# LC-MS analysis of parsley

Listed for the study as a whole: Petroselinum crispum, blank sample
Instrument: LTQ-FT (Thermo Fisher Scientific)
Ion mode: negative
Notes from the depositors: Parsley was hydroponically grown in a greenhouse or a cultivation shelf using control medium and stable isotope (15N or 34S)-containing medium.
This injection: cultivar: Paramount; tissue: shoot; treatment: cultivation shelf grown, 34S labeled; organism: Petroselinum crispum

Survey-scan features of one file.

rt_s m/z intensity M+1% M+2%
3105 511.2396 2.3e4 - -
3105 561.6373 2.3e4 - -
3105 607.3336 2.2e4 - -
3105 960.9708 2.2e4 - -
3105 562.5158 2.2e4 - -
3107 705.2036 8.0e4 40 -
3107 747.0948 5.3e4 - -
3107 690.9274 3.6e4 91 -
3107 900.3675 3.5e4 49 -
3107 647.1615 3.2e4 - -
3107 479.8527 3.1e4 - -
3107 851.3915 3.1e4 - -
3107 483.0753 3.0e4 - -
3107 460.2037 2.8e4 - -
3107 553.1907 2.7e4 - -
3107 480.4938 2.7e4 - -
3107 559.4534 2.5e4 - -
3107 519.5898 2.4e4 62 -
3107 789.6251 2.2e4 - -
3110 1122.3749 3.5e4 - -
3110 1297.3134 3.0e4 69 -
3114 1043.2327 8.7e4 57 16
3114 907.2887 3.2e4 58 -
3116 669.1458 2.2e4 - -
3117 789.2822 5.8e4 37 -
3117 1159.4686 5.3e4 55 -
3117 1143.4531 2.7e4 49 -
3117 817.2933 2.3e4 - -
3118 1027.4614 8.1e4 56 16
3118 697.2709 5.1e4 34 -
3118 851.3557 4.9e4 40 -
3118 883.2301 2.9e4 47 -
3118 995.3044 2.3e4 - -
3120 845.3820 4.3e4 45 -
3120 1097.3733 3.6e4 - -
3122 510.2192 3.5e4 24 -
3124 1141.4019 5.0e4 49 18
3124 875.3556 4.9e4 44 13
3124 953.2573 2.8e4 44 -
3126 557.1876 2.5e4 33 -
3128 383.1347 8.7e4 22 -
3128 1207.2805 3.4e4 69 -
3128 767.3706 2.5e4 36 -
3130 573.2555 3.5e4 30 -
3130 1121.3006 2.8e4 55 -
3132 603.1355 4.7e4 57 -
3134 637.2714 6.8e4 30 -
3134 591.3384 4.3e4 29 -
3136 699.2498 6.4e4 35 -
3136 709.1616 2.8e4 34 -
3138 687.2864 5.0e4 36 -
3138 553.2139 2.3e4 24 -
3141 671.2764 4.1e4 31 -
3141 529.2391 3.7e4 28 -
3141 413.1452 3.2e4 17 -
3141 649.3070 2.3e4 39 -
3141 625.2712 2.2e4 - -
3143 650.1437 1.0e5 - -
3143 481.2291 8.9e4 23 4
3143 781.1981 4.3e4 40 -
3145 791.2041 1.1e5 36 11
3145 817.2932 4.3e4 46 7
3145 577.2306 3.6e4 30 -
3150 639.1351 1.1e5 30 7
3150 577.2866 2.5e4 - -
3152 567.2296 5.2e4 - -
3152 471.1296 2.9e4 27 -
3154 779.2037 7.5e4 31 -
3154 695.1823 4.0e4 - -
3154 685.3802 3.2e4 - -
3154 919.2883 2.3e4 47 -
3156 721.1616 4.1e4 27 -
3158 751.1879 7.5e4 36 9
3165 781.2194 7.5e4 36 11
3165 681.1667 4.2e4 34 11
3165 595.2608 2.4e4 26 -
3167 635.1613 5.2e4 28 6
3170 749.2296 7.0e4 36 11
3170 447.2235 6.8e4 21 -
3170 625.2347 4.5e4 35 -
3172 781.1984 2.9e4 - -
3174 487.1246 3.3e4 - -
3174 718.1744 2.2e4 83 -
3176 613.2500 4.6e4 25 -
3178 625.2709 6.8e4 32 6
3178 605.3180 4.1e4 24 -
3178 863.3341 3.1e4 45 13
3181 775.3025 8.4e4 40 10
3183 855.1993 3.4e4 62 14
3183 719.2191 2.4e4 32 -
3185 751.1877 4.6e4 35 10
3185 701.2657 2.6e4 38 -
3187 849.2465 3.7e4 45 -
3187 969.2318 2.4e4 53 21
3190 993.3617 2.3e4 47 -
3192 631.2241 8.2e4 31 -
3192 541.2502 6.9e4 26 -
3192 567.2295 5.4e4 27 -
3192 535.2395 4.2e4 24 -
3192 579.2295 2.9e4 25 -
3194 771.3803 2.7e4 36 -
3196 645.2561 5.7e4 35 9
3196 495.2445 3.1e4 23 -
3198 589.1561 8.3e4 26 -
3198 509.1665 6.0e4 - -
3198 507.1509 4.5e4 28 -
3202 423.2235 7.3e4 20 -
3202 825.1880 6.5e4 43 12
3202 589.3227 3.5e4 38 -
3202 631.1667 2.4e4 29 -
3204 536.2037 2.8e4 28 -
3204 1041.2890 2.2e4 57 21
3206 685.3799 4.0e4 32 -
3208 471.1296 7.6e4 24 -
3208 481.2291 5.6e4 23 -
3210 613.2499 9.0e4 33 -
3212 623.1978 5.0e4 30 -
3212 775.3023 2.8e4 37 11
3216 815.2762 1.2e5 45 11
3216 529.1351 5.7e4 31 -
3221 803.2041 8.1e4 35 -
3221 921.3190 2.2e4 50 -
3223 631.2243 3.4e4 31 -
3226 863.3342 7.3e4 43 12
3226 795.1781 6.1e4 38 -
3228 437.2391 4.8e4 16 -
3228 877.2772 4.1e4 43 10
3234 617.2615 5.0e4 32 -
3234 579.2296 4.8e4 29 -
3234 599.2712 2.8e4 31 -
3236 829.3491 2.9e4 54 -
3236 688.1823 2.8e4 62 -
3238 625.2136 3.3e4 26 -
3238 919.3037 2.8e4 52 -
3240 593.1300 9.8e4 30 6
3240 659.2720 3.8e4 42 -
3240 495.2447 3.4e4 18 -
3242 679.1876 3.5e4 29 -
3242 633.1826 3.1e4 27 -
3245 951.3284 4.4e4 51 16
3245 771.3807 2.8e4 40 -
3247 651.3226 1.0e5 28 -
3247 993.3614 3.8e4 48 -
3251 997.3353 2.9e4 - -
3251 471.1871 2.4e4 30 -
3253 509.2239 6.9e4 25 -
3253 517.1927 5.2e4 22 -
3253 577.2867 4.9e4 25 -
3253 481.2292 2.9e4 30 -
3258 551.3439 4.8e4 33 -
3262 773.2873 3.8e4 37 -
3266 943.2671 2.6e4 55 20
3266 677.2823 2.3e4 49 12
3268 1095.2789 7.6e4 55 21
3268 1247.2919 7.2e4 66 28
3268 669.1459 6.3e4 32 8
3268 686.1360 2.6e4 28 -
3271 949.3349 1.2e5 44 12
3271 1021.3198 8.1e4 53 16
3273 1025.2937 7.8e4 52 17
3273 575.2711 5.1e4 22 -
3273 551.2137 2.8e4 29 -
3273 807.2375 2.4e4 44 -
3275 683.1611 3.5e4 32 -
3277 371.1248 2.7e4 28 -
3281 709.2712 3.4e4 38 9
3285 597.2551 1.2e5 34 5
3285 673.2511 4.7e4 34 -
3285 909.3771 3.7e4 51 15
3287 500.2349 4.3e4 20 -
3287 1081.4147 3.8e4 51 21
3292 617.2614 4.5e4 33 -
3296 572.2561 3.6e4 - -
3297 509.2604 9.8e4 26 -
3299 806.2233 2.8e4 - -
3301 1067.4004 1.2e5 53 21
3303 731.1833 3.2e4 64 -
3305 1003.2535 4.4e4 53 15
3305 957.3051 3.7e4 61 -
3307 659.2560 3.7e4 29 -
3307 854.2728 3.3e4 58 -
3307 1257.3925 3.1e4 50 -
3307 349.0928 2.4e4 - -
3310 1089.4220 8.4e4 50 16
3310 653.1515 5.7e4 33 -
3310 1124.1283 3.1e4 - -
3310 1120.6253 3.0e4 - -
3310 1127.6532 2.5e4 - -
3310 865.2208 2.3e4 - -
3312 837.2035 3.7e4 - -
3312 748.6494 3.1e4 - -
3312 1211.2901 2.9e4 61 -
3312 951.2215 2.6e4 66 -
3314 745.2358 9.5e4 39 -
3314 1303.3772 2.6e4 75 -
3314 690.9038 2.2e4 - -
3316 1176.3204 2.7e4 - -
3316 582.2294 2.6e4 - -
3318 836.1999 7.3e4 84 -
3318 1207.2806 5.4e4 65 30
3318 967.4327 3.3e4 - -
3318 469.1506 3.1e4 26 -
3318 953.2743 2.4e4 61 -
3320 1115.7724 4.1e4 55 -
3320 1169.1878 3.4e4 58 31
3320 111.4277 2.7e4 - -
3320 829.2214 2.5e4 37 -
3320 1116.2260 2.5e4 - -
3320 1153.2241 2.2e4 62 -
3322 691.1519 3.3e4 44 -
3322 1007.3788 2.9e4 48 23
3322 614.1524 2.4e4 - -
3324 560.1488 3.9e4 - -
3324 657.0554 2.6e4 47 -
3324 495.2451 2.3e4 - -
3326 437.2393 8.3e4 - -
3327 1139.3276 4.0e4 59 30
3329 943.2680 5.4e4 52 18
3329 909.3780 3.6e4 53 -
3332 837.2465 5.0e4 43 -
3334 1067.3995 2.4e4 55 -
3336 659.2719 6.3e4 35 -
3338 509.2604 4.4e4 22 -
3341 919.3034 4.9e4 52 21
3341 597.2553 3.5e4 31 -
3341 673.2514 3.1e4 39 -
3341 591.3389 2.6e4 40 -
3342 1201.3638 5.4e4 53 26
3342 819.2349 4.1e4 44 12
3346 629.2612 8.8e4 34 -
3346 799.3399 6.5e4 55 -
3346 355.1762 5.0e4 17 -
3346 979.3470 2.6e4 51 -
3348 401.1817 7.8e4 19 -
3348 399.1660 2.6e4 - -
3350 829.2201 4.9e4 44 -
3350 1103.2697 4.8e4 58 -
3353 1245.4442 4.3e4 64 -
3353 653.1278 2.9e4 - -
3355 123.0364 6.3e4 - -
3355 1285.2726 4.6e4 60 -
3355 871.3047 2.7e4 - -
3357 615.1568 1.1e5 39 12
3357 615.1445 8.0e4 - -
3357 615.1882 7.9e4 - -
3357 1265.3213 6.8e4 58 29
3357 615.1926 5.0e4 - -
3357 615.1974 4.5e4 - -
3357 1231.2695 4.3e4 76 -
3357 1207.5206 3.6e4 79 -
3357 1269.3092 2.7e4 59 -
3357 991.3473 2.3e4 - -
3357 615.1268 2.2e4 - -
3357 1295.3357 2.2e4 - -
3360 1231.8584 3.6e4 - -
3360 923.2632 2.9e4 - -
3360 1253.3334 2.2e4 88 -
3362 1053.4240 4.3e4 69 -
3364 943.2694 9.6e4 72 -
3364 615.2109 2.4e4 - -
3364 1087.2499 2.2e4 - -
3366 690.9230 7.3e4 - -
3368 615.1511 8.5e4 - -
3368 614.1531 8.3e4 - -
3368 552.7328 8.0e4 - -
3368 1174.3638 5.0e4 - -
3368 1227.2287 3.9e4 - -
3368 719.1834 3.8e4 - -
3368 1208.2841 3.1e4 - -
3368 931.2717 2.4e4 - -
3369 1277.3244 7.5e4 78 -
3369 1205.3373 4.7e4 - -
3371 1423.3658 1.2e5 160 -
3371 995.3772 1.2e5 58 -
3371 1144.2902 7.2e4 125 -
3371 502.5037 4.4e4 - -
3373 959.3224 8.0e4 - -
3373 111.4278 7.7e4 - -
3373 865.2217 7.3e4 - -
3373 1236.4288 6.0e4 - -
3373 963.5437 4.9e4 - -
3373 327.6771 2.8e4 - -
3373 563.9865 2.5e4 - -
3375 615.7984 9.4e4 - -
3375 518.8404 9.3e4 - -
3375 840.1497 6.4e4 - -
3375 559.8877 5.2e4 - -
3375 520.0913 4.4e4 - -
3375 502.5109 4.3e4 - -
3375 1116.1178 3.9e4 125 -
3375 655.1003 3.8e4 - -
3375 1114.8510 3.3e4 - -
3375 557.0471 2.8e4 - -
3375 557.2434 2.4e4 - -
3378 1381.8361 7.6e4 - -
3378 513.1314 6.1e4 - -
3378 368.5019 6.1e4 - -
3378 1352.3442 5.9e4 - -
3378 480.1724 5.4e4 - -
3378 325.1461 5.2e4 - -
3378 394.8250 4.5e4 - -
3378 1108.2755 4.1e4 - -
3378 449.3819 3.8e4 - -
3378 263.2162 3.4e4 - -
3378 557.0884 3.2e4 - -
3380 690.9352 1.1e5 - -
3380 839.1693 1.0e5 - -
3380 518.4663 1.0e5 36 -
3380 846.0815 9.8e4 - -
3380 552.7448 9.6e4 - -
3380 1116.3600 8.2e4 - -
3380 789.6289 8.2e4 - -
3380 966.1335 8.1e4 - -
3380 480.4931 7.6e4 - -
3380 691.1530 7.5e4 - -
3380 1397.3529 6.7e4 - -
3380 502.4973 6.3e4 - -
3380 345.4725 6.2e4 - -
3380 960.9690 6.1e4 - -
3380 1115.0158 6.1e4 295 -
3380 520.9707 5.1e4 - -
3380 557.0939 5.0e4 - -
3380 325.1504 4.8e4 - -
3380 1114.9562 4.7e4 122 -
3380 1114.9257 4.3e4 138 -
3380 557.0810 4.2e4 - -
3380 557.2721 4.1e4 - -
3380 557.0846 3.9e4 - -
3380 1115.5807 3.6e4 89 -
3380 395.8884 3.3e4 - -
3380 1115.6001 3.2e4 136 -
3380 1114.5666 2.4e4 173 -
3383 614.1547 1.2e5 - -
3383 560.3241 1.2e5 - -
3383 481.1362 1.2e5 - -
3383 613.6962 1.1e5 - -
3383 223.2614 1.0e5 - -
3383 847.0784 1.0e5 - -
3383 483.7257 9.8e4 - -
3383 1124.5625 7.2e4 - -
3383 562.5159 6.7e4 - -
3383 518.0927 6.6e4 - -
3383 368.4970 6.3e4 - -
3383 1106.1223 6.3e4 - -
3383 1129.4259 6.2e4 - -
3383 450.5080 6.1e4 - -
3383 841.1329 6.1e4 - -
3383 1107.9897 5.9e4 - -
3383 1124.3386 5.4e4 - -
3383 345.4672 5.4e4 - -
3383 564.7249 5.2e4 - -
3383 1114.9860 5.1e4 90 -
3383 1103.8616 5.0e4 - -
3383 1118.8806 4.6e4 - -
3383 517.5956 4.3e4 - -
3383 844.0941 3.9e4 - -
3383 1114.7465 3.9e4 162 -
3383 1114.9710 3.8e4 - -
3383 516.7277 3.8e4 - -
3383 558.5829 3.7e4 - -
3383 448.5407 3.6e4 - -
3383 557.0695 3.4e4 - -
3383 1114.8065 3.2e4 - -
3383 563.3973 3.1e4 - -
3383 1114.5968 2.9e4 177 -
3383 557.1843 2.8e4 - -
3383 1114.7318 2.7e4 279 -
3383 1116.6240 2.4e4 130 -
3385 673.2253 1.2e5 - -
3385 675.7562 1.2e5 - -
3385 1122.3739 1.1e5 - -
3385 563.8391 1.1e5 - -
3385 1125.8887 1.0e5 - -
3385 1115.1221 9.3e4 37 -
3385 1354.0233 8.3e4 - -
3385 1343.8997 8.2e4 - -
3385 671.9670 8.0e4 - -
3385 1114.2653 7.6e4 - -
3385 1116.1560 7.3e4 49 -
3385 1115.0613 7.1e4 117 -
3385 1116.3776 6.8e4 41 -
3385 1114.6973 6.7e4 73 54
3385 1115.0311 6.3e4 166 -
3385 516.2328 6.1e4 - -
3385 519.5901 6.0e4 - -
3385 1126.9083 5.4e4 - -
3385 520.3424 5.4e4 - -
3385 749.4298 5.3e4 - -
3385 448.2610 4.9e4 - -
3385 1115.4440 4.9e4 100 -
3385 1127.9339 4.7e4 - -
3385 1116.4752 4.3e4 - -
3385 527.0745 4.1e4 - -
3385 1116.5336 4.1e4 - -
3385 565.6134 3.9e4 - -
3385 1107.1105 3.9e4 - -
3385 1116.0509 3.9e4 157 -
3385 564.2816 3.8e4 - -
3385 1116.5636 3.7e4 - -
3385 1114.6568 3.6e4 144 -
